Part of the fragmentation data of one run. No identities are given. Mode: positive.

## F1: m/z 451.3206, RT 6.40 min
85.0652:51 95.0859:51 107.0857:43 109.1014:36 119.0856:42 121.1013:57 133.1010:48 135.0804:100 145.1011:50 147.1168:42 149.0960:43 159.1167:53 161.1323:62 175.1481:39 187.1479:90 201.1636:46 203.1429:94 405.3153:39

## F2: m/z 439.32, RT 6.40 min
81.0704:67 95.0860:100 107.0858:87 109.1015:86 119.0858:62 121.1013:96 133.1014:66 135.1169:57 145.1013:52 147.1167:71 149.0961:50 149.1324:53 159.1167:49 161.1325:71 173.1326:48 189.1639:53 201.1635:48 203.1431:88

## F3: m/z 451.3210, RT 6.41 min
85.0653:68 95.0859:57 107.0859:43 109.1015:41 119.0857:52 121.1014:51 133.1012:48 135.0805:95 145.1012:57 147.1168:49 149.0961:44 159.1169:52 161.1326:61 173.1324:41 175.1481:42 187.1482:91 201.1637:42 203.1431:100

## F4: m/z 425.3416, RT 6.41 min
69.0705:33 81.0704:59 93.0702:31 95.0859:100 107.0858:71 109.1014:78 119.0857:55 121.1014:72 123.1169:38 133.1012:66 135.1168:62 147.1168:67 149.1325:49 161.1324:75 175.1480:49 189.1638:45 203.1793:62 217.1946:29

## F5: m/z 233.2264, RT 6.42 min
55.0549:7 67.0549:55 69.0705:13 79.0548:24 81.0704:62 83.0861:10 93.0703:42 95.0860:57 107.0859:30 109.1015:20 121.1014:100 122.1048:6 135.1169:80 137.1325:7 149.1325:24 151.1484:9 163.1483:6 233.2263:22

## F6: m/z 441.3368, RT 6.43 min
81.0704:66 93.0703:42 95.0860:81 105.0701:37 107.0859:68 109.1015:64 119.0857:56 121.1014:100 133.1013:78 135.1169:46 145.1012:39 147.1165:48 149.1323:53 159.1167:56 161.1326:64 173.1325:47 175.1483:63 187.1482:40

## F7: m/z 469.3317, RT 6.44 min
81.0704:50 85.0653:24 95.0859:30 107.0858:23 109.1015:27 121.1013:24 133.1010:32 135.1169:22 147.1168:22 159.1168:18 161.1326:21 173.1322:24 175.1484:24 187.1481:21 231.1741:21 267.2104:25 293.2256:18 311.2363:100

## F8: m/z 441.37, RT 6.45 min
69.0706:36 81.0704:60 95.0860:100 107.0859:74 109.1015:91 119.0857:45 121.1014:81 123.1170:50 133.1014:60 135.1170:57 147.1169:60 149.1325:45 159.1168:30 161.1325:49 175.1480:32 189.1640:35 201.1639:31 203.1801:38

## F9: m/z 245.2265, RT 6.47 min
81.0704:60 91.0546:35 93.0702:46 95.0859:65 105.0701:46 107.0858:38 109.1014:35 119.0857:74 121.1013:56 133.1012:94 135.1168:31 147.1168:74 149.1324:33 161.1324:77 163.1480:33 175.1481:52 189.1635:33 245.2261:100

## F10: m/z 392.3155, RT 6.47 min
57.0706:7 72.0813:6 81.0703:7 95.0859:59 114.0915:91 121.1012:6 123.1169:17 135.1168:7 147.1163:6 149.0233:45 150.0268:6 261.2216:6 320.2576:7 346.3098:6 362.3050:20 364.3206:98 365.3239:11 392.3155:100

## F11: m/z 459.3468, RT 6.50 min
85.0654:51 95.0859:53 107.0857:44 109.1014:49 119.0857:31 121.1014:47 123.1171:100 135.1169:74 147.1168:36 149.1325:52 159.1165:32 161.1324:37 163.1480:51 175.1478:32 187.1483:38 189.1639:35 201.1636:36 399.3258:65

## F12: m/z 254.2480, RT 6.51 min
55.0550:31 57.0706:63 69.0705:87 71.0862:33 81.0704:39 83.0860:100 95.0859:35 97.0652:24 97.1016:75 100.0761:30 107.0858:22 109.1014:26 111.1171:24 114.0916:31 121.1014:31 135.1169:37 149.1325:21 219.2108:22

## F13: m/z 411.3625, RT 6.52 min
81.0704:67 95.0860:100 107.0859:59 109.1015:70 119.0858:33 121.1014:63 123.1171:33 133.1014:27 135.1169:52 147.1168:27 149.1326:33 161.1325:33 163.1482:25 175.1482:26 177.1639:24 189.1637:38 191.1795:22 203.1794:27

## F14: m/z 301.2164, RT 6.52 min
69.0705:7 81.0704:11 83.0860:6 95.0861:13 109.1013:6 121.1014:7 123.1171:79 147.0804:12 163.0754:86 171.0801:7 185.0961:6 199.1105:6 205.1224:9 213.1276:13 217.1224:5 241.1585:9 259.1695:6 301.2160:100

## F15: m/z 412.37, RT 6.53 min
81.0704:68 95.0860:100 107.0859:56 109.1015:71 119.0857:34 121.1014:62 123.1171:33 133.1013:29 135.1169:48 147.1169:27 149.1326:30 161.1325:31 163.1482:23 175.1482:24 177.1640:23 189.1639:35 191.1796:21 203.1796:21

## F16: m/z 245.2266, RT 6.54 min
67.0549:33 81.0705:57 91.0548:37 93.0703:40 95.0860:68 105.0703:40 107.0860:40 109.1016:37 119.0859:62 121.1015:54 133.1014:87 135.1171:35 147.1171:65 161.1326:67 163.1483:31 175.1484:48 189.1639:30 245.2267:100

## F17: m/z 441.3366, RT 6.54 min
81.0704:41 85.0654:67 95.0861:100 107.0860:52 109.1016:64 119.0859:50 121.1015:64 133.1015:59 135.0807:60 135.1171:43 145.1013:41 147.1170:66 159.1169:47 161.1328:59 175.1484:40 187.1483:61 201.1641:44 203.1432:40

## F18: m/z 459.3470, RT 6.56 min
81.0704:29 85.0653:48 89.0602:44 95.0859:48 107.0861:35 109.1014:40 119.0857:28 121.1014:38 123.1170:100 133.1014:32 135.1168:71 149.1325:54 163.1481:45 175.1479:31 187.1483:32 189.1639:37 193.1583:37 399.3258:81

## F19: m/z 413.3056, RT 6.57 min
69.0705:31 81.0704:30 85.0654:100 95.0860:58 107.0859:39 109.1015:34 111.0808:38 119.0857:40 121.1015:48 133.1014:48 135.1169:32 145.1012:37 147.1169:30 159.1168:34 161.1326:37 173.1327:36 175.1483:37 187.1482:31

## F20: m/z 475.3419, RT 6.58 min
81.0706:43 95.0859:82 107.0859:52 109.1013:74 119.0856:32 121.1013:100 123.1167:35 125.0962:30 133.1011:39 135.1170:48 147.1165:53 149.1326:40 159.1169:31 161.1323:30 175.1484:43 187.1480:50 189.1637:48 201.1637:28

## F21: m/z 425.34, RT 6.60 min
64.0840:63 81.0705:63 85.0654:45 95.0861:96 107.0859:67 109.1016:74 119.0861:45 121.1015:67 133.1013:45 135.1167:61 145.1013:54 147.1170:52 149.1323:45 161.1328:64 175.1484:59 187.1481:48 203.1432:100 204.1469:53

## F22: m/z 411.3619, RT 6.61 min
81.0704:74 93.0703:27 95.0859:100 107.0858:57 109.1014:94 119.0856:28 121.1013:78 123.1169:52 133.1012:28 135.1168:60 147.1167:25 149.1323:38 161.1324:29 165.1273:61 175.1480:29 177.1637:34 189.1636:30 191.1791:26

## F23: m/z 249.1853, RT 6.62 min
55.0551:4 63.9006:5 81.0706:4 95.0861:11 105.0704:14 107.0862:7 109.1017:5 119.0859:15 121.1016:6 133.1015:15 147.1169:6 173.1329:6 175.1485:100 176.1518:9 203.1798:9 249.1856:4

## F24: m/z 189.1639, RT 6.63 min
55.0550:5 67.0549:4 69.0706:15 81.0705:25 83.0862:6 91.0547:10 93.0703:14 95.0860:49 105.0703:27 107.0860:26 109.1016:14 119.0859:62 121.1016:11 133.1014:61 145.1012:4 147.1170:37 161.1326:15 189.1639:100

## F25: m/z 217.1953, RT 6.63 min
64.0526:15 69.0707:15 81.0706:25 93.0707:17 95.0862:61 105.0705:30 107.0861:35 109.1017:65 119.0860:41 121.1017:45 123.1173:35 133.1015:42 135.1172:17 147.1171:59 159.1170:12 161.1327:58 175.1483:19 217.1955:100

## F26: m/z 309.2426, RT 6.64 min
55.0550:25 67.0549:64 69.0705:43 79.0548:20 81.0705:100 83.0861:51 93.0703:39 95.0860:91 97.1017:31 107.0860:33 109.1016:48 111.0807:15 121.1015:55 123.1171:20 133.1015:12 135.1170:40 147.1170:14 149.1326:22

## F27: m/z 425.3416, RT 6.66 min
69.0705:47 81.0705:64 89.0602:43 95.0860:100 107.0859:68 109.1016:80 119.0859:30 121.1015:65 123.1170:50 133.1012:45 135.1170:53 137.1326:36 147.1170:50 149.1327:41 159.1168:31 161.1325:36 175.1485:31 187.1483:32

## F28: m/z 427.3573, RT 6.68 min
69.0705:29 81.0704:57 83.0860:23 95.0859:100 97.1016:20 107.0858:48 109.1015:45 119.0857:29 121.1014:47 123.1169:20 133.1013:27 135.1169:34 149.1324:28 159.1169:22 163.1481:29 177.1637:26 189.1639:20 324.3260:25

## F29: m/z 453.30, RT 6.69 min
81.0704:100 95.0860:61 107.0859:43 109.1014:45 119.0857:34 121.1013:59 133.1013:58 135.1168:35 145.1013:32 147.1167:42 159.1168:46 161.1326:38 171.1170:42 173.1324:39 175.1481:48 187.1480:31 201.1637:30 243.1735:35

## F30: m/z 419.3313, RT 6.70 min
81.0704:46 95.0859:87 107.0858:61 109.1015:69 119.0858:48 121.1014:100 123.1170:45 133.1012:64 135.1169:46 147.1168:48 149.0961:53 159.1168:50 161.1325:38 163.1481:42 173.1325:46 187.1480:40 201.1637:36 419.3312:84

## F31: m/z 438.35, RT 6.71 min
81.0704:53 95.0859:96 107.0858:82 109.1015:85 119.0857:57 121.1014:100 123.1170:64 133.1012:65 135.1169:76 137.0961:45 147.1168:69 149.1325:61 159.1169:47 161.1325:61 173.1325:41 175.1481:48 187.1481:39 201.1639:38

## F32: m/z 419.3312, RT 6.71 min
81.0704:49 95.0859:87 107.0858:71 109.1015:69 119.0857:46 121.1014:100 123.1170:49 133.1012:68 135.1169:49 145.1012:38 147.1168:48 149.0961:54 159.1168:47 161.1326:40 173.1325:44 187.1480:36 201.1638:36 419.3308:51

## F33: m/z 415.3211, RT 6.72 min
81.0704:61 95.0860:100 107.0860:64 109.1015:62 119.0860:43 121.1014:92 133.1014:61 135.1169:85 145.1012:43 147.1170:54 149.1326:70 159.1170:64 161.1326:45 173.1326:56 177.1275:50 191.1431:82 195.1382:46 205.1586:37

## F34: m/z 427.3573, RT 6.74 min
69.0705:32 81.0704:58 83.0861:27 95.0860:100 107.0859:53 109.1015:64 119.0857:38 121.1013:56 123.1170:33 133.1012:29 135.1168:39 147.1168:29 149.1324:35 159.1170:22 161.1324:38 175.1480:38 177.1637:23 189.1638:32

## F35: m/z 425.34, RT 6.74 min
69.0705:50 81.0704:56 83.0861:39 85.0652:39 95.0859:100 107.0858:69 109.1015:81 119.0857:44 121.1013:79 123.1170:40 133.1012:76 135.1169:52 147.1167:53 149.1324:46 159.1168:40 161.1324:57 187.1481:53 201.1638:43

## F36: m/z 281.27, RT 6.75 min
55.0550:33 57.0706:30 67.0548:46 69.0705:73 81.0704:88 83.0860:67 93.0703:20 95.0859:100 97.1016:50 107.0858:22 109.1014:63 121.1013:26 123.1170:32 133.1012:27 135.1169:19 147.1169:19 245.2262:24 263.2365:22

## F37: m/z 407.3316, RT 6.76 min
81.0704:47 85.0653:51 95.0859:87 107.0859:88 109.1015:69 119.0857:58 121.1014:75 133.1012:66 135.1169:48 145.1013:88 147.1169:67 159.1168:64 161.1324:60 173.1325:54 187.1482:91 189.1640:46 201.1638:100 407.3300:47

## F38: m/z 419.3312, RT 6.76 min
81.0704:49 95.0860:100 107.0859:83 109.1015:72 119.0857:45 121.1014:96 123.1171:60 133.1014:66 135.1170:40 137.0962:45 145.1012:39 147.1171:41 149.0961:48 159.1171:54 161.1328:46 173.1324:42 201.1639:51 419.3326:82

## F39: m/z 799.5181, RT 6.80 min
65.8848:2 65.8886:1 83.0863:1 95.0860:2 109.1013:1 149.1333:1 287.2248:1 383.2407:30 384.2436:3 439.2659:17 522.3228:1 725.4808:2 771.6077:1 799.5182:100

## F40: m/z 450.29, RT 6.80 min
89.0604:4 95.0860:3 117.0338:4 145.0287:44 146.0320:6 177.0549:100 178.0583:19

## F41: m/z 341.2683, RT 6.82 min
57.0706:21 64.0919:33 67.0549:18 69.0705:22 71.0860:12 81.0705:39 83.0860:14 93.0703:22 95.0859:36 97.1016:13 107.0859:26 109.1014:28 119.0858:11 121.1015:39 123.1171:14 135.1170:24 161.1325:11 341.2664:100

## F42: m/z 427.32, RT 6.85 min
69.0706:50 81.0705:68 83.0861:48 85.0654:58 95.0861:100 107.0860:57 109.1016:79 119.0859:41 121.1015:83 123.1171:43 133.1013:61 135.1171:62 147.1170:62 149.1326:49 161.1326:41 173.1327:43 175.1483:43 187.1483:44

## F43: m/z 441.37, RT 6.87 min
81.0705:75 95.0861:100 107.0859:70 109.1016:79 119.0859:45 121.1016:76 123.1171:58 133.1014:58 135.1171:55 147.1170:57 149.1327:53 151.1120:60 159.1169:55 161.1327:60 175.1484:57 187.1484:56 203.1432:65 217.1594:46

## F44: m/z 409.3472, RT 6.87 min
81.0705:51 85.0653:56 95.0860:100 107.0860:70 109.1016:88 119.0858:66 121.1015:80 123.1172:44 133.1014:73 135.1170:56 147.1169:59 149.1326:48 161.1326:61 175.1483:45 187.1482:50 189.1639:52 201.1640:73 203.1796:79

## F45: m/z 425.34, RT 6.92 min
81.0705:52 95.0860:100 107.0859:67 109.1016:67 119.0859:34 121.1015:66 123.0807:31 123.1172:41 133.1013:49 135.1170:72 137.1327:29 147.1169:49 149.1326:46 161.1326:43 173.1325:30 175.1482:32 189.1636:34 203.1796:55

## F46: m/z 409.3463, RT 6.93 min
64.0876:60 81.0705:45 85.0654:63 95.0861:95 107.0858:59 109.1016:57 119.0858:50 121.1016:70 133.1013:60 135.1172:57 145.1008:47 147.1171:64 149.1327:49 161.1326:60 189.1641:66 201.1638:80 203.1796:100 217.1958:44

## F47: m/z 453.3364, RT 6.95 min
81.0705:51 95.0860:71 107.0860:66 109.1016:100 119.0858:53 121.1014:71 133.1013:77 135.1170:43 145.1013:50 147.1169:60 159.1170:64 161.1327:38 165.1275:35 173.1326:40 175.1484:38 187.1483:52 199.1484:40 203.1432:40

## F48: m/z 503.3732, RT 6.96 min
81.0704:33 89.0602:30 95.0860:100 107.0859:36 109.1016:46 119.0859:19 121.1014:42 123.1171:24 133.1012:19 135.1172:17 147.1169:15 149.1325:16 161.1324:22 175.1480:29 187.1482:19 189.1639:43 201.1635:15 457.3675:15

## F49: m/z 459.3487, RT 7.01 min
81.0707:35 85.0656:38 89.0604:47 95.0863:57 107.0863:40 109.1020:46 121.1018:42 123.1173:100 133.1016:35 135.1173:68 147.1172:28 149.1329:47 161.1330:32 163.1487:54 175.1488:36 187.1483:31 201.1645:33 399.3278:81

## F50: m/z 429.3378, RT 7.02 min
69.0706:45 81.0706:50 95.0861:100 107.0860:48 109.1016:65 111.0809:28 121.1016:94 123.1172:43 133.1015:34 135.1172:80 147.1171:32 149.1329:26 153.1277:62 161.1328:28 175.1485:26 181.1227:53 199.1334:26 231.2111:35

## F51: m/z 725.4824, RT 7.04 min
81.0706:4 83.0861:4 95.0861:7 109.1020:4 121.1018:4 135.1172:3 149.1330:4 205.1948:6 223.2067:4 287.2222:9 309.2047:10 343.2467:6 365.2307:17 383.2410:100 384.2439:10 439.2673:54 440.2710:7 725.4823:97

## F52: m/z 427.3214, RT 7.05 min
81.0705:100 93.0704:30 95.0860:43 107.0859:53 109.1015:37 121.1015:85 133.1013:48 135.1170:35 147.1169:28 149.1326:30 159.1170:29 161.1326:49 163.1482:36 175.1483:43 189.1638:22 201.1640:29 207.1382:27 315.2319:26

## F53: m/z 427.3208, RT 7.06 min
81.0704:100 93.0702:35 95.0859:39 107.0858:46 109.1014:28 121.1013:85 133.1012:43 135.1168:33 147.1168:24 149.1324:27 159.1167:26 161.1324:43 163.1481:32 175.1481:40 189.1635:17 201.1637:23 207.1378:24 315.2314:18

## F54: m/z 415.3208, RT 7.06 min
81.0703:40 85.0653:88 95.0859:100 107.0858:74 109.1014:53 121.1014:78 123.1169:44 133.1013:34 135.1168:41 137.1325:44 145.1012:32 149.1324:46 161.1324:49 163.1480:70 175.1481:33 177.1638:73 187.1482:41 205.1583:32

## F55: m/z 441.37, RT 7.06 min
81.0705:91 95.0860:100 107.0860:85 109.1017:94 119.0859:46 121.1015:96 123.1172:49 133.1014:81 135.1172:74 145.1015:47 147.1171:70 149.1328:75 159.1171:49 161.1326:58 175.1484:53 189.1639:49 201.1641:53 203.1797:50

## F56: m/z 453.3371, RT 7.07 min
81.0705:99 95.0861:76 107.0860:98 109.1017:67 119.0859:61 121.1016:100 133.1014:90 135.1172:62 145.1014:44 147.1171:69 159.1170:69 161.1327:56 173.1326:55 175.1484:96 187.1483:77 189.1641:52 201.1640:89 295.2421:65

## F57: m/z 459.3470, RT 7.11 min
81.0704:44 85.0654:54 95.0860:100 107.0859:47 109.1015:77 119.0857:31 121.1015:54 123.1170:51 133.1013:34 135.1169:44 145.1011:33 147.1167:31 161.1326:35 175.1480:48 187.1482:40 189.1637:35 193.1589:38 201.1638:36

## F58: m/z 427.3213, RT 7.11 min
64.0900:29 81.0703:100 93.0702:33 95.0859:55 107.0858:56 109.1014:40 121.1013:88 133.1012:48 135.1169:33 147.1166:26 149.1325:39 159.1167:24 161.1323:43 163.1478:34 175.1481:40 187.1482:24 189.1637:23 201.1639:26

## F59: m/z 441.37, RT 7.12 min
81.0704:52 95.0859:100 107.0858:73 109.1014:74 119.0858:40 121.1014:72 123.1170:45 133.1013:53 135.1168:63 145.1011:51 147.1168:50 149.1322:48 159.1167:44 161.1326:40 187.1478:35 189.1637:47 201.1635:44 203.1793:34

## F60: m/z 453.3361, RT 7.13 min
81.0705:100 95.0860:65 105.0704:43 107.0859:67 109.1015:57 119.0858:39 121.1014:62 133.1014:69 135.0806:49 135.1170:38 149.0962:38 159.1169:53 161.1327:41 173.1326:49 175.1485:59 199.1484:43 201.1637:38 323.2371:79

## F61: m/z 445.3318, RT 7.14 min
64.0849:48 81.0704:27 95.0860:76 107.0859:92 109.1015:53 121.1015:97 123.1171:48 133.1015:29 135.1167:49 137.1325:44 147.1169:32 149.1325:41 161.1323:55 163.1482:54 175.1488:33 177.1639:100 189.1642:33 399.3262:36

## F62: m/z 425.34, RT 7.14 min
81.0705:52 85.0654:50 95.0860:100 107.0860:73 109.1016:68 119.0859:58 121.1015:81 123.1171:47 133.1014:81 135.1170:73 147.1170:67 149.1326:61 159.1170:54 161.1325:67 173.1326:46 175.1482:59 187.1481:62 201.1640:54

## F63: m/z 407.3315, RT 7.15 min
85.0653:44 95.0860:84 107.0859:59 109.1015:55 119.0857:51 121.1014:63 133.1013:58 135.1169:50 145.1012:54 147.1168:55 159.1169:59 161.1326:56 173.1325:57 175.1481:45 187.1482:100 201.1638:65 215.1794:52 407.3296:43

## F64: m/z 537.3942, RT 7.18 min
81.0704:50 95.0859:98 105.0702:43 107.0858:58 109.1014:40 119.0857:59 121.1013:69 123.1170:49 133.1013:52 145.1012:39 159.1169:51 161.1323:35 173.1326:50 189.1638:50 199.1483:75 215.1431:34 217.1588:100 537.3957:66

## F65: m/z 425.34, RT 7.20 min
64.0862:42 69.0706:45 81.0705:70 95.0860:100 107.0860:79 109.1016:72 119.0859:51 121.1016:87 123.1171:42 133.1016:62 135.1170:67 147.1173:52 149.1329:56 159.1169:50 161.1327:63 173.1331:41 175.1485:46 187.1484:40

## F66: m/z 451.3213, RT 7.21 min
81.0706:100 95.0861:70 107.0861:54 109.1016:55 119.0860:65 121.1015:64 133.1016:81 135.0808:95 147.1171:54 159.1171:75 173.1327:69 175.1121:80 175.1483:76 187.1485:99 199.1484:56 203.1434:68 213.1641:55 259.1698:57

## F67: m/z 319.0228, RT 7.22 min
182.9952:7 192.9793:11 210.9901:100 211.9938:5 224.9691:5 229.0007:6 234.0059:11

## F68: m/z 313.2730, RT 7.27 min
55.0549:8 57.0342:31 57.0706:100 64.0970:6 67.0548:13 69.0704:17 71.0861:71 81.0703:23 83.0860:22 85.1016:45 89.0601:6 90.0552:6 95.0858:37 97.1015:10 103.0757:6 109.1014:18 123.1169:7 313.2739:9

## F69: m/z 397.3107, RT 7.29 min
81.0704:100 93.0704:21 95.0860:38 107.0859:47 109.1015:30 119.0857:18 121.1014:34 133.1013:29 135.1169:18 147.1169:19 159.1169:25 161.1324:29 175.1483:37 201.1638:25 203.1431:19 267.2106:28 285.2212:57 397.3104:22

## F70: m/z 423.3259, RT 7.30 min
69.0705:54 81.0705:100 95.0860:66 107.0859:64 109.1015:55 119.0858:42 121.1015:64 133.1013:63 135.1170:47 145.1012:49 147.1169:41 149.0962:41 159.1169:50 161.1326:56 175.1483:46 187.1482:43 201.1639:40 203.1432:55

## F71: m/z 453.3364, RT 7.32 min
81.0704:70 95.0859:51 107.0860:39 109.1014:40 119.0857:42 121.1013:74 133.1013:50 135.0805:73 147.1169:52 159.1168:60 161.1324:100 173.1321:45 175.1118:98 175.1481:59 187.1479:63 189.1633:32 203.1432:57 261.1848:45

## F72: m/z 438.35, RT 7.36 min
81.0705:100 93.0704:43 95.0861:80 107.0860:79 109.1016:79 119.0858:54 121.1015:100 123.1171:46 133.1014:76 135.1170:58 145.1013:39 147.1170:61 149.1326:42 159.1170:56 161.1327:54 173.1326:38 175.1483:64 201.1640:53

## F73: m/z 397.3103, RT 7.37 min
81.0704:63 95.0860:47 107.0858:48 109.1014:41 119.0856:31 121.1013:70 133.1012:82 135.1168:40 147.1168:62 149.1325:41 159.1168:53 161.1324:41 173.1324:57 175.1480:60 191.1429:66 201.1637:52 267.2105:100 285.2209:51

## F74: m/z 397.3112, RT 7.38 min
81.0706:67 95.0862:51 107.0861:58 109.1017:44 119.0859:36 121.1016:74 133.1015:100 135.1172:43 147.1172:64 149.1327:41 159.1171:61 161.1328:49 173.1329:61 175.1485:61 191.1434:69 201.1641:52 267.2112:82 285.2216:43

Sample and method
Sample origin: Euphorbiaceae
MS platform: Q-Exactive Plus
Preparation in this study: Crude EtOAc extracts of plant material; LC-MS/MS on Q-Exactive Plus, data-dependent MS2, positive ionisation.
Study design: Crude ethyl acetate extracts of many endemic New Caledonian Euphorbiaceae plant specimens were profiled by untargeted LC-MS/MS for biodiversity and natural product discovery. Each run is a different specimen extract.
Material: plant crude extract
Extract: ethyl acetate
Setting: New Caledonia
Method: Q-Exactive Plus, ddMS2, positive mode
Data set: New Caledonian Euphorbiaceae part2
Accession: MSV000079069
